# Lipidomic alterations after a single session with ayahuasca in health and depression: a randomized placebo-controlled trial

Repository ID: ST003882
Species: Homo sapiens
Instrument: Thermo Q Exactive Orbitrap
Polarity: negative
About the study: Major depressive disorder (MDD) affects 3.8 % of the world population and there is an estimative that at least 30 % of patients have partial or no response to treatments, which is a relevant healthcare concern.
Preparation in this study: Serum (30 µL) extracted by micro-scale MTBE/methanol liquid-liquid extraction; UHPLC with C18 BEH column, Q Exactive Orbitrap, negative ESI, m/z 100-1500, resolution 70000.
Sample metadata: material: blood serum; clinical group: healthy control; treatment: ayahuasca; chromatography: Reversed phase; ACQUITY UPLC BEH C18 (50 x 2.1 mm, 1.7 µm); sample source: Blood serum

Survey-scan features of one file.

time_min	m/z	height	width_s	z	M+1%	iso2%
8.70	216.9890	1.6e5	13	-	-	-
8.70	663.5291	1.5e5	4	-	-	-
8.70	122.0329	1.4e5	6	-	-	-
8.70	516.2827	1.3e5	6	-	-	-
8.71	239.1289	2.0e5	22	-	-	-
8.71	140.9727	1.5e5	7	-	-	-
8.71	255.1237	1.3e5	4	-	-	-
8.71	271.2281	1.3e5	8	-	-	-
8.72	487.2899	2.9e5	57	-	-	-
8.72	378.0592	2.7e5	10	-	-	-
8.72	283.1918	1.8e5	4	-	-	-
8.72	691.3388	1.6e5	7	-	-	-
8.72	173.0455	1.4e5	6	-	-	-
8.72	345.1920	1.2e5	7	-	-	-
8.73	480.3251	4.5e5	15	-	-	-
8.73	542.3005	3.8e5	16	-	-	-
8.73	387.0260	3.5e5	32	-	-	-
8.73	454.2918	3.1e5	28	-	-	-
8.73	801.2633	2.9e5	10	-	-	-
8.73	299.1500	2.4e5	28	-	-	-
8.73	437.0255	2.1e5	26	-	-	-
8.73	257.1032	2.1e5	59	-	-	-
8.73	647.5114	1.9e5	15	-	-	-
8.73	327.2541	1.8e5	10	-	-	-
8.73	126.9872	1.7e5	20	-	-	-
8.73	605.2503	1.5e5	7	-	-	-
8.73	343.1758	1.5e5	7	-	-	-
8.73	651.2472	1.3e5	6	-	-	-
8.73	125.0432	1.1e5	5	-	-	-
8.73	381.0332	9.6e4	6	-	-	-
8.75	563.2832	2.2e5	7	-	-	-
8.75	178.1239	1.6e5	5	-	-	-
8.75	509.3159	1.6e5	13	-	-	-
8.75	665.3171	1.6e5	12	-	-	-
8.75	558.3028	1.5e5	9	-	-	-
8.75	301.1297	1.5e5	9	-	-	-
8.75	408.2869	1.4e5	6	-	-	-
8.75	359.2078	1.3e5	8	-	-	-
8.75	354.0142	1.3e5	5	-	-	-
8.75	931.5687	1.2e5	13	-	-	-
8.76	466.2751	5.7e5	69	-	-	-
8.76	465.5758	5.4e5	9	-	-	-
8.76	681.3021	3.1e5	8	1	51	-
8.76	616.2722	3.0e5	50	-	-	-
8.76	373.1866	2.2e5	22	-	-	-
8.76	495.3179	2.2e5	16	-	-	-
8.76	766.2884	2.1e5	23	-	-	-
8.76	588.3069	2.0e5	32	-	-	-
8.76	415.2333	1.9e5	20	-	-	-
8.76	301.1657	1.8e5	9	-	-	-
8.76	473.2814	1.8e5	4	-	-	-
8.76	363.0429	1.8e5	6	-	-	-
8.76	517.3012	1.5e5	23	-	-	-
8.76	192.1396	1.5e5	22	-	-	-
8.76	229.1445	1.3e5	4	-	-	-
8.77	465.5812	4.6e5	8	-	-	-
8.77	515.2817	4.0e5	10	-	-	-
8.77	463.3282	3.7e5	9	-	-	-
8.77	484.2646	2.9e5	34	-	-	-
8.77	313.1652	2.9e5	14	-	-	-
8.77	234.1580	2.4e5	27	-	-	-
8.77	463.2930	2.4e5	25	-	-	-
8.77	336.9100	2.0e5	26	-	-	-
8.77	551.3432	2.0e5	7	-	-	-
8.77	329.1606	1.9e5	22	-	-	-
8.77	633.4951	1.8e5	6	-	-	-
8.77	366.2706	1.6e5	7	-	-	-
8.77	375.2030	1.5e5	11	-	-	-
8.77	196.9943	1.5e5	9	-	-	-
8.77	221.9993	1.3e5	6	-	-	-
8.77	387.3297	1.3e5	5	-	-	-
8.77	461.2404	1.3e5	7	-	-	-
8.77	363.2023	1.2e5	4	-	-	-
8.77	271.1917	1.0e5	7	-	-	-
8.78	141.0212	4.3e5	19	-	-	-
8.78	137.0273	4.0e5	8	-	-	-
8.78	839.5749	2.9e5	15	1	76	-
8.78	364.9856	2.2e5	30	-	-	-
8.78	625.2869	2.0e5	36	-	-	-
8.78	731.4777	1.8e5	32	-	-	-
8.78	168.0197	1.6e5	44	-	-	-
8.78	643.3567	1.6e5	12	-	-	-
8.78	330.8928	1.5e5	21	-	-	-
8.78	183.0047	1.2e5	12	-	-	-
8.80	580.2613	2.9e5	4	-	-	-
8.80	369.3014	2.0e5	64	-	-	-
8.80	300.0812	2.0e5	18	-	-	-
8.80	116.5793	1.8e5	65	-	-	-
8.80	259.1555	1.3e5	7	-	-	-
8.81	279.9181	4.3e5	12	-	-	-
8.81	553.2430	2.8e5	4	-	-	-
8.81	525.3096	2.8e5	41	-	-	-
8.81	664.3217	2.1e5	3	-	-	-
8.81	425.3645	1.9e5	23	-	-	-
8.81	116.4532	1.2e5	61	-	-	-
8.82	325.3113	3.7e5	27	-	-	-
8.82	300.2630	1.3e5	12	-	-	-
8.83	509.3586	4.5e5	12	-	-	-
8.83	852.6121	2.5e5	18	-	-	-
8.83	396.9836	2.2e5	21	-	-	-
8.83	141.0112	2.2e5	7	-	-	-
8.83	516.9351	1.6e5	9	-	-	-
8.83	243.1602	1.0e5	6	-	-	-
8.85	379.2519	2.9e5	6	-	-	-
8.85	827.6000	1.9e5	28	-	-	-
8.85	434.8607	1.8e5	26	-	-	-
8.85	201.0769	1.5e5	8	-	-	-
8.85	663.5287	1.2e5	6	-	-	-
8.85	113.0608	1.0e5	9	-	-	-
8.86	466.3443	5.6e5	66	-	-	-
8.86	855.5923	2.2e5	36	-	-	-
8.86	437.0253	2.0e5	6	-	-	-
8.86	846.6189	2.0e5	12	-	-	-
8.86	270.2524	1.6e5	6	-	-	-
8.86	217.1081	1.4e5	18	-	-	-
8.87	407.2829	5.1e5	13	-	-	-
8.87	137.0275	4.3e5	22	-	-	-
8.87	521.2830	2.9e5	6	-	-	-
8.87	202.0294	2.8e5	10	-	-	-
8.87	241.1446	1.8e5	34	-	-	-
8.88	202.9968	1.7e5	8	-	-	-
8.88	357.1921	1.5e5	6	-	-	-
8.89	417.3408	3.0e5	37	-	-	-
8.89	301.1656	1.7e5	5	-	-	-
8.89	217.0890	1.6e5	43	-	-	-
8.89	209.9689	1.5e5	6	-	-	-
8.89	327.2538	1.2e5	5	-	-	-
8.90	465.0326	3.4e5	9	-	-	-
8.90	621.2623	2.3e5	41	-	-	-
8.90	495.3173	1.9e5	5	-	-	-
8.90	257.1764	1.3e5	6	-	-	-
8.90	347.1715	1.2e5	7	-	-	-
8.90	336.9099	1.1e5	5	-	-	-
8.92	285.0263	2.6e5	6	-	-	-
8.92	178.0954	1.8e5	9	-	-	-
8.92	465.2351	1.5e5	6	-	-	-
8.92	361.1869	1.4e5	4	-	-	-
8.92	605.2514	1.1e5	8	-	-	-
8.93	519.3490	2.6e5	25	-	-	-
8.93	387.3297	2.0e5	38	-	-	-
8.93	274.9621	1.9e5	13	-	-	-
8.94	621.2080	2.5e5	44	-	-	-
8.94	203.0295	2.0e5	14	-	-	-
8.94	466.0425	1.9e5	22	-	-	-
8.94	457.9982	1.7e5	13	-	-	-
8.94	209.0043	1.6e5	11	-	-	-
8.94	196.9944	1.6e5	7	-	-	-
8.94	413.2189	1.2e5	7	-	-	-
8.95	141.0226	3.6e5	20	-	-	-
8.95	466.5773	2.2e5	28	-	-	-
8.95	336.9644	1.9e5	32	-	-	-
8.95	830.5908	1.9e5	8	-	-	-
8.95	761.5976	1.3e5	9	-	-	-
8.95	767.2868	1.3e5	9	-	-	-
8.95	241.1810	1.2e5	4	-	-	-
8.96	465.0469	5.0e5	17	-	-	-
8.96	563.2754	3.1e5	13	-	-	-
8.96	826.5970	3.0e5	30	-	-	-
8.96	586.3337	2.1e5	33	-	-	-
8.96	415.2329	2.1e5	10	-	-	-
8.96	487.2097	1.8e5	7	-	-	-
8.96	194.9886	1.6e5	15	-	-	-
8.96	479.3061	1.5e5	10	-	-	-
8.98	854.5928	4.1e5	35	-	-	-
8.98	545.2845	3.4e5	13	-	-	-
8.98	629.3393	2.0e5	16	-	-	-
8.98	257.1396	1.8e5	39	-	-	-
8.98	522.2386	1.8e5	14	-	-	-
8.98	116.2039	1.7e5	58	-	-	-
8.98	532.2871	1.6e5	3	-	-	-
8.98	227.0923	1.5e5	9	-	-	-
8.99	697.3272	4.0e5	41	-	-	-
8.99	298.1565	2.0e5	46	-	-	-
8.99	476.9854	1.6e5	6	-	-	-
8.99	466.5841	1.6e5	5	-	-	-
8.99	694.3030	1.6e5	17	-	-	-
8.99	403.2334	1.4e5	4	-	-	-
8.99	331.1763	1.2e5	11	-	-	-
9.00	158.1267	3.2e5	84	-	-	-
9.00	285.2708	2.2e5	53	-	-	-
9.00	172.1425	1.8e5	51	-	-	-
9.00	157.0505	1.8e5	22	-	-	-
9.00	209.9689	1.7e5	9	-	-	-
9.00	401.2188	1.5e5	23	-	-	-
9.00	794.5694	1.5e5	7	-	-	-
9.00	345.2285	1.0e5	9	-	-	-
9.01	146.0247	2.5e5	27	-	-	-
9.01	466.3539	2.3e5	12	-	-	-
9.01	431.2279	1.8e5	37	-	-	-
9.01	127.0400	1.8e5	38	-	-	-
9.01	234.9216	1.7e5	23	-	-	-
9.01	390.2951	1.5e5	12	-	-	-
9.01	577.5210	1.4e5	19	-	-	-
9.01	113.0608	1.2e5	6	-	-	-
9.01	345.1557	1.1e5	4	-	-	-
9.03	465.0407	5.1e5	11	-	-	-
9.03	547.2958	3.0e5	22	-	-	-
9.03	116.3283	3.0e5	58	-	-	-
9.03	548.2979	2.9e5	12	-	-	-
9.03	141.0112	2.7e5	12	-	-	-
9.03	441.0182	2.3e5	14	-	-	-
9.03	845.5066	2.0e5	4	-	-	-
9.03	508.4806	1.9e5	20	-	-	-
9.03	625.2877	1.7e5	9	-	-	-
9.03	125.0971	1.6e5	63	-	-	-
9.03	359.2082	1.5e5	8	-	-	-
9.03	187.1340	1.4e5	12	-	-	-
9.04	465.5765	5.2e5	14	-	-	-
9.04	793.5683	2.5e5	38	-	-	-
9.04	331.1398	2.1e5	21	-	-	-
9.04	408.2870	2.0e5	12	-	-	-
9.04	126.9050	1.6e5	68	-	-	-
9.04	241.1447	1.6e5	17	-	-	-
9.04	336.9100	1.5e5	19	-	-	-
9.04	245.1030	1.3e5	10	-	-	-
9.04	571.3153	1.1e5	6	-	-	-
9.05	465.5824	4.3e5	15	-	-	-
9.05	671.2965	3.7e5	9	-	-	-
9.05	693.3016	3.0e5	46	-	-	-
9.05	544.2311	3.0e5	10	-	-	-
9.05	778.5867	2.8e5	4	-	-	-
9.05	817.5794	2.6e5	22	-	-	-
9.05	271.2280	1.8e5	8	-	-	-
9.05	144.1110	1.6e5	17	-	-	-
9.05	913.5577	1.6e5	11	-	-	-
9.05	169.0171	1.1e5	5	-	-	-
9.06	853.5888	5.5e5	39	-	-	-
9.06	869.6105	3.7e5	20	-	-	-
9.06	497.3163	3.5e5	12	-	-	-
9.06	304.9642	3.0e5	12	-	-	-
9.06	317.1604	2.8e5	12	-	-	-
9.06	327.1805	2.4e5	17	-	-	-
9.06	134.8647	2.3e5	5	-	-	-
9.06	509.3153	1.9e5	6	-	-	-
9.06	396.3476	1.3e5	7	-	-	-
9.06	168.0302	1.2e5	8	-	-	-
9.07	279.9179	5.0e5	6	-	-	-
9.07	217.0139	4.4e5	65	-	-	-
9.07	301.0109	1.9e5	19	-	-	-
9.07	445.2437	1.4e5	3	-	-	-
9.07	197.3093	1.3e5	7	-	-	-
9.09	605.2505	1.6e5	4	-	-	-
9.09	259.1553	1.4e5	11	-	-	-
9.09	318.9952	1.3e5	9	-	-	-
9.10	215.1289	1.8e5	20	-	-	-
9.10	233.1033	1.5e5	3	-	-	-
9.10	370.8692	1.5e5	7	-	-	-
9.10	229.1079	1.4e5	7	-	-	-
9.10	301.0776	1.3e5	11	-	-	-
9.11	361.1871	2.0e5	28	-	-	-
9.11	217.0869	1.7e5	28	-	-	-
9.11	495.3179	1.5e5	10	-	-	-
9.12	597.2177	2.1e5	8	-	-	-
9.12	800.5813	2.1e5	29	-	-	-
9.12	112.9824	1.3e5	7	-	-	-
9.12	642.2640	1.2e5	4	-	-	-
9.13	509.3600	5.4e5	6	-	-	-
9.13	465.3614	3.3e5	4	-	-	-
9.13	717.4625	2.7e5	10	-	-	-
9.13	694.2481	2.3e5	34	1	61	-
9.13	541.3468	2.0e5	41	-	-	-
9.13	354.0139	1.7e5	4	-	-	-
9.13	196.9943	1.5e5	9	-	-	-
9.13	621.2083	1.5e5	7	-	-	-
9.15	628.3433	2.1e5	10	-	-	-
9.15	229.1445	1.8e5	4	-	-	-
9.15	684.5975	1.8e5	13	-	-	-
9.15	174.9925	1.7e5	4	-	-	-
9.15	375.2027	1.6e5	13	-	-	-
9.15	532.2874	1.4e5	8	-	-	-
9.15	336.9524	1.2e5	7	-	-	-
9.16	495.3369	4.0e5	41	-	-	-
9.16	141.0112	2.7e5	7	-	-	-
9.16	567.2247	1.6e5	6	-	-	-
9.16	411.3486	1.5e5	10	-	-	-
9.16	433.3169	1.5e5	28	-	-	-
9.16	625.2869	1.3e5	8	-	-	-
9.16	158.9889	1.3e5	6	-	-	-
9.16	116.4532	1.1e5	15	-	-	-
9.17	202.0297	3.3e5	6	-	-	-
9.17	465.2534	2.7e5	9	-	-	-
9.17	522.2385	1.9e5	9	-	-	-
9.17	209.0043	1.8e5	12	-	-	-
9.17	194.9886	1.6e5	9	-	-	-
9.17	548.2583	1.6e5	4	-	-	-
9.17	387.2032	1.4e5	19	-	-	-
9.17	216.0043	1.3e5	4	-	-	-
9.18	693.2476	3.9e5	40	-	-	-
9.18	586.3338	2.9e5	22	-	-	-
9.18	698.3293	2.4e5	20	-	-	-
9.18	563.2817	2.3e5	15	-	-	-
9.18	360.0171	1.5e5	10	-	-	-
9.18	356.9650	1.4e5	7	-	-	-
9.18	314.9154	1.3e5	3	-	-	-
9.18	255.9491	1.2e5	9	-	-	-
9.18	516.9351	1.0e5	5	-	-	-
9.19	566.3805	2.2e5	20	-	-	-
9.19	365.3426	2.0e5	6	-	-	-
9.19	519.3494	1.8e5	12	-	-	-
9.19	479.3052	1.7e5	32	-	-	-
9.19	122.0328	1.4e5	12	-	-	-
9.19	213.1134	1.2e5	6	-	-	-
9.19	473.2826	1.2e5	9	-	-	-
9.21	199.1340	1.6e5	5	-	-	-
9.21	448.9974	1.5e5	4	-	-	-
9.21	134.8651	1.3e5	16	-	-	-
9.21	217.1079	1.1e5	4	-	-	-
9.22	339.3267	5.2e5	15	-	-	-
9.22	159.1025	1.3e5	11	-	-	-
9.22	390.2950	1.3e5	11	-	-	-
9.22	767.2860	1.2e5	5	-	-	-
9.22	197.3093	9.8e4	4	-	-	-
9.23	471.2908	2.2e5	6	-	-	-
9.23	642.2632	1.5e5	19	-	-	-
9.23	255.1240	1.3e5	7	-	-	-
9.25	357.1920	1.6e5	20	-	-	-
9.25	526.3325	1.3e5	7	-	-	-
9.25	333.1558	1.2e5	12	-	-	-
9.27	377.0037	2.3e5	65	-	-	-
9.27	203.0298	2.2e5	19	-	-	-
9.27	291.0079	1.3e5	13	-	-	-
9.27	259.1190	1.2e5	9	-	-	-
9.28	141.0111	2.9e5	4	-	-	-
9.28	434.8612	1.7e5	8	-	-	-
9.28	442.9797	1.6e5	24	-	-	-
9.28	200.9452	1.6e5	33	-	-	-
9.28	201.0769	1.6e5	11	-	-	-
9.28	548.3150	1.6e5	15	-	-	-
9.28	517.2797	1.2e5	7	-	-	-
9.29	543.3211	2.4e5	17	-	-	-
9.29	224.9930	2.0e5	16	-	-	-
9.29	677.2905	1.6e5	13	-	-	-
9.29	226.1451	1.5e5	8	-	-	-
9.29	117.0558	1.1e5	6	-	-	-
9.30	557.3007	4.8e5	89	1	46	-
9.30	639.5687	4.1e5	8	1	39	-
9.30	203.9908	2.6e5	7	-	-	-
9.30	381.3739	2.4e5	28	-	-	-
9.30	642.5420	2.1e5	8	-	-	-
9.30	162.0197	1.7e5	14	-	-	-
9.30	603.3068	1.6e5	16	-	-	-
9.30	485.2136	1.4e5	4	-	-	-
9.31	893.6110	2.6e5	31	-	-	-
9.33	301.1655	1.9e5	12	-	-	-
9.33	216.9885	1.6e5	12	-	-	-
9.33	343.1761	1.5e5	15	-	-	-
9.33	200.1738	1.3e5	7	-	-	-
9.33	347.1713	1.1e5	5	-	-	-
9.33	378.9852	9.9e4	9	-	-	-
9.34	742.2990	1.6e5	20	-	-	-
9.34	271.2282	1.5e5	12	-	-	-
9.34	393.1710	1.4e5	4	-	-	-
9.34	428.9153	1.2e5	4	-	-	-
9.34	364.8893	1.1e5	7	-	-	-
9.34	363.2023	1.0e5	9	-	-	-
9.34	748.3324	1.0e5	7	-	-	-
9.35	141.0112	2.6e5	15	-	-	-
9.35	227.1654	1.6e5	57	-	-	-
9.35	243.1602	1.6e5	33	-	-	-
9.35	379.2517	1.4e5	7	-	-	-
9.35	174.9924	1.1e5	9	-	-	-
9.36	892.6079	4.3e5	32	-	-	-
9.36	327.2543	1.4e5	41	-	-	-
9.36	293.8914	1.2e5	12	-	-	-
9.38	137.0275	4.4e5	40	-	-	-
9.38	229.0447	1.3e5	10	-	-	-
9.38	178.1237	1.2e5	15	-	-	-
9.38	403.1970	1.1e5	10	-	-	-
9.39	633.3260	1.7e5	19	-	-	-
9.39	158.9890	1.3e5	9	-	-	-
9.39	457.9989	1.3e5	10	-	-	-
9.39	225.1134	1.2e5	9	-	-	-
9.40	221.9996	1.8e5	12	-	-	-
9.40	217.0171	1.7e5	56	-	-	-
9.40	140.9722	1.6e5	49	-	-	-
9.40	285.2075	1.5e5	22	-	-	-
9.40	141.0246	1.2e5	15	-	-	-
9.41	221.0667	2.0e5	16	-	-	-
9.41	157.0505	1.6e5	9	-	-	-
9.41	802.2650	1.5e5	17	-	-	-
9.41	215.1289	1.1e5	13	-	-	-
9.41	224.0234	1.1e5	9	-	-	-
9.42	270.2523	1.2e5	27	-	-	-
9.42	448.9971	1.2e5	9	-	-	-
9.42	445.2439	1.1e5	4	-	-	-
9.42	532.9821	9.7e4	10	-	-	-
9.44	465.2802	4.2e5	23	-	-	-
9.44	345.1556	1.7e5	19	-	-	-
9.44	562.2892	1.7e5	26	-	-	-
9.44	162.0196	1.6e5	30	-	-	-
9.44	779.5906	1.4e5	9	-	-	-
9.44	209.0045	1.4e5	17	-	-	-
9.44	178.0954	1.3e5	8	-	-	-
9.44	686.5691	1.2e5	15	-	-	-
9.44	690.3654	1.2e5	13	-	-	-
9.44	765.3406	1.2e5	8	-	-	-
9.44	173.0455	1.1e5	4	-	-	-
9.44	289.1293	1.1e5	9	-	-	-
9.44	840.5766	1.0e5	7	-	-	-
9.44	619.3250	1.0e5	8	-	-	-
